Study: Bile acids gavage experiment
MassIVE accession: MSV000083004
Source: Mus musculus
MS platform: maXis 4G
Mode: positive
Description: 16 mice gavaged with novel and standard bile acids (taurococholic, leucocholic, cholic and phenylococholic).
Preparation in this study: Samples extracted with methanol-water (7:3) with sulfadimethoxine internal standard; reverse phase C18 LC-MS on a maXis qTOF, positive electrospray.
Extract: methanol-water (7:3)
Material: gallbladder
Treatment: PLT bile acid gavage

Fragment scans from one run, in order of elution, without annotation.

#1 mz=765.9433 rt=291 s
above 25% of base peak at m/z 462.2659 480.2763 481.2860 498.2863 499.2893 516.2996.
5-25% at m/z 248.1691 303.1723 337.2498 463.2709 464.2757 465.2796 482.2896 496.2712 500.2978 514.2908 517.3010 518.2986.

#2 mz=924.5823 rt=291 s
above 25% of base peak at m/z 462.2671 922.0073 923.0142.
5-25% at m/z 463.2675 480.2739 481.2728 498.2850.
below 5% at m/z 337.2552 387.2459 464.2749 482.2886 499.2906 500.2950 516.3024.

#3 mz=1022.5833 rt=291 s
above 25% of base peak at m/z 462.2671 480.2722 498.2843 499.2905 516.2989 517.3032 533.3199 538.2764.
5-25% at m/z 463.2721 464.2818 481.2806 500.2827 514.2804 518.2983 539.2786 1013.5773 1015.5786 1016.5916.

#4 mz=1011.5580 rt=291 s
above 25% of base peak at m/z 462.2648 480.2772 498.2859 516.2961.
5-25% at m/z 337.2503 460.2438 463.2679 464.2762 478.2658 481.2845 482.2919 496.2703 499.2897 514.2831 517.2969.
below 5% at m/z 465.2836 500.2914 533.3208.

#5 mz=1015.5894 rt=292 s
above 25% of base peak at m/z 462.2641 463.2670 464.2785 480.2748 481.2793 498.2883 499.2878 516.2974.
5-25% at m/z 337.2521 465.2817 482.2815 496.2772 500.2873 517.2997 538.2805.
below 5% at m/z 478.2583 514.2828 518.3013.

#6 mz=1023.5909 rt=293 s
above 25% of base peak at m/z 462.2664 480.2755 498.2867 499.2923 510.3406 516.2949.
5-25% at m/z 463.2621 474.3200 481.2821 492.3262 500.3037 511.3406 517.3105 533.3199 534.3214 538.2744 1015.5786 1016.5853.

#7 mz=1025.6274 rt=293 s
above 25% of base peak at m/z 456.3083 462.2634 474.3188 480.2773 492.3300 498.2876 510.3394 516.2960.
5-25% at m/z 463.2672 464.2766 475.3213 481.2786 493.3315 496.2709 499.2882 511.3474 514.2792 538.2789.

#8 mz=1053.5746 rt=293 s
above 25% of base peak at m/z 462.2654 480.2761 498.2879 516.2936 538.2802 539.2823.
5-25% at m/z 463.2737 464.2696 481.2788 482.2865 499.2938 517.3016 518.3046 520.2697 520.3039 533.3267 536.2576 1053.5656.

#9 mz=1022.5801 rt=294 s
above 25% of base peak at m/z 480.2746 498.2841 510.3411 516.2988.
5-25% at m/z 462.2638 474.3174 481.2726 482.2683 492.3292 493.3361 499.2865 511.3497 514.2937 517.2975 533.3190 538.2823 1014.5856 1015.5889.

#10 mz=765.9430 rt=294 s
above 25% of base peak at m/z 337.2478 462.2609 463.2661 464.2812 480.2768 481.2778 498.2851 516.3022.
5-25% at m/z 303.1695 456.3178 482.2929 483.2662 499.2816 501.2967 510.3401 514.2748 515.2790 517.2966.

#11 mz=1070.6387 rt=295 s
above 25% of base peak at m/z 462.2651 480.2776 481.2796 498.2856 499.2884 516.2980 538.2803.
5-25% at m/z 357.2811 463.2699 482.2780 496.2706 500.2899 514.2807 517.2993 518.2975 520.3046 539.2859 540.2827.

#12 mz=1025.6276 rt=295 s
above 25% of base peak at m/z 462.2650 480.2766 498.2868 516.2977.
5-25% at m/z 337.2498 456.3094 463.2636 464.2769 474.3143 481.2819 492.3284 496.2656 499.2905 510.3443 511.3472 514.2850 517.3044 538.2828.

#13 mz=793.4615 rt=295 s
above 25% of base peak at m/z 462.2624 480.2753 481.2755 498.2846 516.2980 538.2781.
5-25% at m/z 337.2522 463.2705 464.2815 482.2826 499.2424 499.2907 500.2839 517.2989 533.3274 534.3329 539.2599 560.2570.

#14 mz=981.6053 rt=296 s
above 25% of base peak at m/z 412.2830 413.2850 430.2935 431.2965 448.3018 462.2648 466.3132 467.3172 480.2764 498.2886.
5-25% at m/z 337.2500 449.3081 463.2717 481.2758 499.2896 516.2947 517.2997 981.6064.

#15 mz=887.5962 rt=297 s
above 25% of base peak at m/z 412.2816 430.2897 448.3018 466.3167 467.3180.
5-25% at m/z 337.2487 387.2521 405.2656 413.2880 431.2974 449.3038 462.2688 468.3217 483.3426 870.5903.
below 5% at m/z 210.1328 412.2119 466.2281.

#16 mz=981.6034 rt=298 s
above 25% of base peak at m/z 412.2829 430.2935 431.3008 448.3037 462.2637 463.2676 464.2812 466.3152 480.2763 481.2733 498.2850 516.2941.
5-25% at m/z 337.2530 413.2839 449.3066 467.3175 482.2805 538.2764.

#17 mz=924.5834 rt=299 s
above 25% of base peak at m/z 462.2650 463.2642 464.2766 480.2763 481.2748 498.2859 922.0110.
5-25% at m/z 337.2520 355.2610 465.2772 482.2810 496.2704 499.2852 500.2922 514.2823 516.2947 517.2980 923.0133.

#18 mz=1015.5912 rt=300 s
above 25% of base peak at m/z 462.2646 464.2800 465.2836 480.2760 482.2901 498.2862 516.2968.
5-25% at m/z 463.2673 466.2838 481.2775 483.2944 496.2707 499.2892 500.3004 514.2820 517.2993 522.2825 1015.6039.

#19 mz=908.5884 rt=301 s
above 25% of base peak at m/z 464.2812 482.2898.
5-25% at m/z 462.2646 463.2659 465.2812 466.2833 480.2773 481.2779 483.2941 498.2882 500.2987.
below 5% at m/z 126.0231 337.2508 467.2867 499.2804 514.2885 516.2982 517.3252.

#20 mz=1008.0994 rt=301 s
above 25% of base peak at m/z 464.2804 480.2744 482.2898 483.2944 498.2887 500.3039 516.2968 999.5986 1000.5996.
5-25% at m/z 462.2632 465.2819 466.2743 484.2906 499.2860 501.3055 517.2850 522.2796 997.5778.

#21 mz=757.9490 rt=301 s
above 25% of base peak at m/z 464.2801 465.2834 482.2908.
5-25% at m/z 462.2653 466.2825 480.2762 481.2779 483.2935 498.2848 500.3033 516.2944 522.2850.
below 5% at m/z 337.2567 339.2689 463.2560 499.2903 501.2987 523.2827.

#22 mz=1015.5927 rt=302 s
above 25% of base peak at m/z 462.2652 464.2810 465.2856 480.2763 482.2910 498.2875 516.2996.
5-25% at m/z 463.2687 466.2864 481.2795 483.2932 496.2692 499.2917 500.3004 514.2849 517.3023.
below 5% at m/z 501.3018 1015.5976.

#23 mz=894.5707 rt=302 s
above 25% of base peak at m/z 464.2817 465.2874.
5-25% at m/z 355.2572 427.3129 445.3110 462.2716 462.3110 466.3043 480.2813 480.3258 482.2936 483.2904 498.2748 500.3004.
below 5% at m/z 337.2480 373.2720 426.2967 481.3410.

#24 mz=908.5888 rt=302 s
above 25% of base peak at m/z 464.2808 465.2843 482.2907.
5-25% at m/z 466.2833 480.2750 483.2946 500.3009.
below 5% at m/z 373.2694 462.2645 484.2914 498.2854 501.3066.

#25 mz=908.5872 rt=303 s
above 25% of base peak at m/z 464.2809 465.2840 482.2912.
5-25% at m/z 466.2835 483.2953 500.3017 501.3048.
below 5% at m/z 462.2665 480.2765 484.2939 498.2868.

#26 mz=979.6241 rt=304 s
above 25% of base peak at m/z 462.2652 462.3133 464.2830 465.2910 480.2720 480.3310 482.2925 498.2901 500.3029 522.2810.
5-25% at m/z 426.2983 427.2978 444.3104 481.2881 481.3311 483.3041 501.3019 516.2854.

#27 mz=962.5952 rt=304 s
above 25% of base peak at m/z 464.2805 482.2939 483.2904 498.2876 500.3032 501.3037.
5-25% at m/z 465.2813 480.2753 499.2950 502.2999 516.2964 517.3168 520.3073 522.2755 523.3018 538.2783 540.3217 556.3304.

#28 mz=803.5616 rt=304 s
above 25% of base peak at m/z 341.2450 359.2568.
5-25% at m/z 245.1511 336.2414 342.2507 343.2484 353.2483 354.2400 360.2595 371.2559 389.2715.
below 5% at m/z 161.1351 299.1422 305.2274 323.2459 390.2641 395.2561 400.2138.

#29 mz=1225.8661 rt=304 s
above 25% of base peak at m/z 353.2452 354.2480 373.2704 389.2664 390.2702 813.5500 814.5524 815.5582 816.5624.
5-25% at m/z 355.2569 371.2565 372.2595 374.2743 391.2724 407.2781 796.5434 797.5527 817.5634.

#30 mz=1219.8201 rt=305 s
above 25% of base peak at m/z 389.2666 813.5499 814.5533.
5-25% at m/z 353.2456 354.2486 371.2559 390.2697 407.2764 795.5406 796.5435 815.5563.
below 5% at m/z 335.2347 372.2599 373.2719 391.2729 816.5610.

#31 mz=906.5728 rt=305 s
above 25% of base peak at m/z 464.2800 465.2829 482.2898.
5-25% at m/z 466.2812 483.2941 500.3012.
below 5% at m/z 480.2749 484.2923 501.3053.

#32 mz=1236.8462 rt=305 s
above 25% of base peak at m/z 424.3035 425.3065 813.5485 830.5760.
5-25% at m/z 353.2446 389.2663 814.5522 831.5798.
below 5% at m/z 371.2563 390.2700 407.2762 426.3098 815.5571 832.5803.

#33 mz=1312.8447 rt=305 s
above 25% of base peak at m/z 482.2914 500.3014 501.3049 906.5745.
5-25% at m/z 464.2801 483.2931 498.2855 502.3040 907.5792 908.5799.
below 5% at m/z 465.2789 480.3286 484.2909 497.3559.

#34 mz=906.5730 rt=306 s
above 25% of base peak at m/z 464.2809 465.2844 482.2914 500.3019.
5-25% at m/z 466.2830 483.2949 501.3051.
below 5% at m/z 480.2747 480.3285 484.2923 502.3029.

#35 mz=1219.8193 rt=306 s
above 25% of base peak at m/z 353.2490 389.2671 390.2719 464.2812 482.2887 500.3003 501.3045 813.5567 814.5487 999.6067.
5-25% at m/z 371.2573 373.2749 407.2811 483.2907 516.3000 795.5458 1000.5946 1016.6217.

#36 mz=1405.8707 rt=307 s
above 25% of base peak at m/z 500.3017 999.6031 1000.6060.
5-25% at m/z 464.2837 482.2958 501.3059 502.3059 1001.6021 1002.6070.
below 5% at m/z 483.2947 498.2899 906.5889 997.5940 998.5989 999.4935.

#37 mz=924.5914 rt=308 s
above 25% of base peak at m/z 462.2676 464.2793 480.2783 500.3011 922.0111 923.0167.
5-25% at m/z 463.2667 465.2888 481.2797 482.2896 483.2909 498.2859 499.2897 501.3079 516.3011 522.2838.
below 5% at m/z 337.2535 517.3190.

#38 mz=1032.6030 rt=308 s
above 25% of base peak at m/z 462.2665 464.2819 465.2835 480.2735 482.2932 498.2890 500.3020 501.3063 516.3002 522.2854.
5-25% at m/z 463.2681 466.2783 481.2759 483.2926 499.2954 517.2969 538.2822 538.3196.

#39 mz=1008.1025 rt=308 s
above 25% of base peak at m/z 464.2855 482.2930 500.3000 501.3046 506.3452 999.6006.
5-25% at m/z 462.2642 465.2855 480.2795 483.3018 488.3397 498.2865 502.3106 503.3013 507.3476 516.2983 522.2820 1000.6091.

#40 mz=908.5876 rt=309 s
above 25% of base peak at m/z 464.2808 465.2839.
5-25% at m/z 466.2815 482.2911 483.2935 500.3020 501.3041.
below 5% at m/z 339.2673 484.2935.

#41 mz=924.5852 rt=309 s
above 25% of base peak at m/z 462.2657 464.2803 480.2755 498.2858 500.3018 922.0092.
5-25% at m/z 337.2504 463.2672 465.2838 481.2778 482.2886 496.2719 499.2910 501.3038 516.2982 517.3083 522.2873 923.0140.

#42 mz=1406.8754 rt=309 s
above 25% of base peak at m/z 500.3037 501.3057 999.6016 1000.6035.
5-25% at m/z 464.2796 465.2787 482.2854 502.3110 1001.6000 1002.6133.
below 5% at m/z 159.0737 483.2993 484.2900 629.4542 1016.5967 1038.6278 1194.0671 1235.0237.

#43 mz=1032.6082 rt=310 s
above 25% of base peak at m/z 462.2671 464.2820 480.2745 482.2895 498.2873 500.3023 501.3013 516.2964.
5-25% at m/z 463.2687 465.2821 466.2782 481.2778 483.2941 499.2891 517.2964 522.2839 533.3268 538.2720.

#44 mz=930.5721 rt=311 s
above 25% of base peak at m/z 504.2751 522.2849 523.2840.
5-25% at m/z 431.2635 462.2622 463.2710 464.2761 465.2898 481.2810 482.2886 483.2771 486.2729 500.2873 501.3098 505.2813 506.3480 524.2881 538.2818.

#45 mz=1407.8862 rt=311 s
above 25% of base peak at m/z 500.2990 501.3153 999.6035 1000.5941 1001.6109.
5-25% at m/z 464.2775 465.2827 482.2845 483.2921 484.2981 502.2937 503.2877 997.5865 998.5819 1002.5858 1002.6177 1016.5997.
below 5% at m/z 516.2982.

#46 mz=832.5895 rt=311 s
above 25% of base peak at m/z 353.2471 371.2559 372.2620 389.2668 390.2715.
5-25% at m/z 335.2330 354.2456 355.2654 373.2702 391.2779 406.2916 424.3042 425.3039 426.3203 429.2624 464.2793.
below 5% at m/z 371.1891 407.2946.

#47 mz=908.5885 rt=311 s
above 25% of base peak at m/z 464.2800 465.2826 482.2917 500.3018.
5-25% at m/z 466.2837 483.2939 501.3053.
below 5% at m/z 339.2654 462.2622 480.2806 484.2941 502.3026 522.2815.

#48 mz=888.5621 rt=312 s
above 25% of base peak at m/z 464.2811 465.2856 500.2979.
5-25% at m/z 466.2850 482.2901 483.2973 501.3046.
below 5% at m/z 339.2712 371.2513 484.3057 502.3055.

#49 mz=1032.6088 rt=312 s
above 25% of base peak at m/z 462.2640 464.2779 465.2827 480.2765 482.2903 498.2872 500.3002 516.2966.
5-25% at m/z 463.2656 466.2827 481.2772 483.2919 496.2715 499.2837 501.3000 502.3075 522.2855 538.2778.

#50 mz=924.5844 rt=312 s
above 25% of base peak at m/z 462.2648 480.2746 922.0104.
5-25% at m/z 463.2676 464.2792 465.2807 481.2788 482.2862 498.2847 500.2993 501.3036 516.2961 923.0076.
below 5% at m/z 496.2666 499.2875 517.3121 522.2803 538.2806.

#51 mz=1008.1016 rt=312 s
above 25% of base peak at m/z 464.2765 482.2885 500.3032 501.3028.
5-25% at m/z 465.2837 466.2926 480.2832 483.2963 484.3015 485.2941 498.2831 502.2968 516.2893 517.2960 522.2778 999.6093 1000.5952 1001.5917.

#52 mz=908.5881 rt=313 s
above 25% of base peak at m/z 464.2799 465.2834 482.2894 500.3002.
5-25% at m/z 466.2804 483.2938 501.3023.
below 5% at m/z 467.2829 480.2804 481.2767 484.2926 522.2856.

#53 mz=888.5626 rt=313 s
above 25% of base peak at m/z 464.2756 465.2827 482.3033 500.3018.
5-25% at m/z 371.2567 389.2700 429.3153 431.3051 462.2604 466.2928 483.2988 501.3060 502.3035.
below 5% at m/z 293.2065 426.3056 427.3235 498.2798 522.2820.

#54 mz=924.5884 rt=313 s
above 25% of base peak at m/z 922.0069.
5-25% at m/z 462.2641 463.2637 464.2784 480.2771 481.2711 482.2843 498.2837 499.2879 500.3002 516.2941 522.2844 923.0129.
below 5% at m/z 337.2458 465.2852 483.2921 501.3083 517.3265.

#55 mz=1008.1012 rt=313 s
above 25% of base peak at m/z 464.2819 482.2897 500.2969.
5-25% at m/z 462.2677 465.2851 466.2940 480.2751 483.2929 498.2793 501.3078 502.3036 507.3553 516.2933 517.3071 522.2892 523.2766 999.6111 1000.6170.

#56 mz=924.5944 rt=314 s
above 25% of base peak at m/z 462.2632 480.2782 500.3017 922.0117.
5-25% at m/z 463.2755 464.2810 465.2812 481.2818 482.2907 483.2922 498.2888 501.3079 516.2999 517.3172 522.2826 921.9169 923.0156.
below 5% at m/z 499.2898.

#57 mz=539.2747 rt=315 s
above 25% of base peak at m/z 148.0067 395.2551 484.2411 502.2521.
5-25% at m/z 132.1007 149.0056 150.0071 166.0578 167.0577 227.1730 337.2502 359.2356 377.2406 413.2609 486.2457 503.2578 518.2063 520.2374.

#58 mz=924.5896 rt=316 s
above 25% of base peak at m/z 462.2622 922.0119.
5-25% at m/z 371.2572 463.2701 464.2755 480.2730 481.2800 482.2923 498.2838 499.2866 500.2982 516.2960 517.3226 522.2891 923.0247.
below 5% at m/z 465.2840 483.2939 501.2936.

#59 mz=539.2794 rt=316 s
above 25% of base peak at m/z 148.0058 413.2664 484.2523 502.2557.
5-25% at m/z 132.1057 166.0533 213.1694 337.2533 338.2540 359.2354 377.2428 395.2554 414.2706 485.2338 503.2519 504.2761 520.2334 522.2731.

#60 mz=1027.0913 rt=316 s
above 25% of base peak at m/z 464.2815 480.2793 482.2909 498.2873 500.3015 501.3068 516.3019 522.2840 1015.5898.
5-25% at m/z 465.2925 483.2979 514.2780 517.3209 523.2982 533.3278 999.6176 1000.6179 1016.5954.

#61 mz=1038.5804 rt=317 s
above 25% of base peak at m/z 464.2842 465.2854 482.2867 498.2913 500.3016 516.2955 522.2873 538.2797 539.2803.
5-25% at m/z 462.2687 480.2745 483.2905 499.2928 501.3062 504.2735 520.2874 523.2952 1021.5794.

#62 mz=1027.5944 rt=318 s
above 25% of base peak at m/z 462.2660 464.2781 480.2822 482.2928 498.2845 500.3064 516.2972 517.3013 522.2811.
5-25% at m/z 465.2843 481.2861 499.2953 533.3271 538.2767 999.6075 1000.5967 1015.6008 1016.6042.

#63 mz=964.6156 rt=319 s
above 25% of base peak at m/z 464.2821 465.2849 482.2926 500.3052.
5-25% at m/z 462.2544 466.2815 480.2709 483.2892 484.2936 501.3062.
below 5% at m/z 430.2983 481.2755 498.2826 500.2371 502.3015 520.2806 538.2706 556.2354.

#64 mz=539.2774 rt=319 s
above 25% of base peak at m/z 148.0061 484.2462.
5-25% at m/z 150.0049 184.0761 359.2298 360.2270 395.2529 397.2658 413.2635 465.2735 485.2456 486.2603 502.2531 503.2548 504.2551 505.2706 520.2382 520.2771.

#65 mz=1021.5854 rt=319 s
above 25% of base peak at m/z 464.2877 480.2728 482.2913 498.2938 500.3031 501.3103 516.3008 522.2879.
5-25% at m/z 466.2824 481.2791 483.2967 499.2904 517.3203 533.3251 538.2826 1000.6038 1017.5887 1018.5800.

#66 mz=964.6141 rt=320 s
above 25% of base peak at m/z 464.2807 482.2878 500.2982.
5-25% at m/z 357.2858 457.3312 462.2637 463.2614 465.2834 466.2833 480.2642 498.2887 501.2987 516.2842 522.2769 538.2722 540.2955 554.2450 962.5216.

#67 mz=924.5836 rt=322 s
above 25% of base peak at m/z 462.2658 480.2747 498.2839 516.2971 922.0128.
5-25% at m/z 337.2508 373.2697 463.2699 464.2782 465.2846 481.2798 482.2863 499.2881 500.2991 517.3010 923.0081.
below 5% at m/z 483.2979 501.3040.

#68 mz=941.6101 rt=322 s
above 25% of base peak at m/z 373.2734 462.2632 480.2813 498.2896 516.2990 517.3036 533.3240.
5-25% at m/z 355.2601 399.3257 417.3351 463.2691 479.2874 481.2719 497.2929 499.2849 520.3600 534.3272 538.2780.

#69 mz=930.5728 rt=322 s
above 25% of base peak at m/z 502.3484 522.2851 523.2855.
5-25% at m/z 355.2580 373.2727 462.2620 464.2733 465.2914 480.2758 481.2805 482.2868 486.3565 500.2947 503.3584 504.2687 520.3638 521.3648 524.2836.

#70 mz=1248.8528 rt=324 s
above 25% of base peak at m/z 426.3189 427.3213 431.2733 817.5789 818.5826 819.5865 835.6078 836.6130 839.5613 840.5650.
5-25% at m/z 373.2700 374.2759 428.3245 432.2792 820.5888 834.6064 837.6164 841.5695.

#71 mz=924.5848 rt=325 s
above 25% of base peak at m/z 462.2647 463.2661 480.2760 481.2791 498.2868 516.2956 922.0068.
5-25% at m/z 337.2516 373.2721 464.2773 465.2801 482.2873 499.2895 500.3012 517.3030 923.0165.
below 5% at m/z 355.2588 496.2711.

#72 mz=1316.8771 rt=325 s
above 25% of base peak at m/z 500.3030 501.3099 908.5933.
5-25% at m/z 464.2827 482.2943 502.3071 909.5963 910.6041.
below 5% at m/z 373.2773 483.3026 817.5750 911.5997.

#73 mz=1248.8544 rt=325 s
above 25% of base peak at m/z 373.2700 426.3196 427.3216 428.3249 431.2722 817.5739 818.5848 819.5881 820.5922 835.6113 839.5597 840.5665.
5-25% at m/z 355.2606 356.2668 374.2796 836.6138 837.6229 841.5685.

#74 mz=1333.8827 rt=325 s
above 25% of base peak at m/z 498.2863 500.3009 516.2958 517.3091 924.5871 925.5897.
5-25% at m/z 373.2726 426.3192 462.2711 480.2764 481.2821 518.2951 522.2799 817.5893 908.5840 909.5924 926.5867 930.5684.
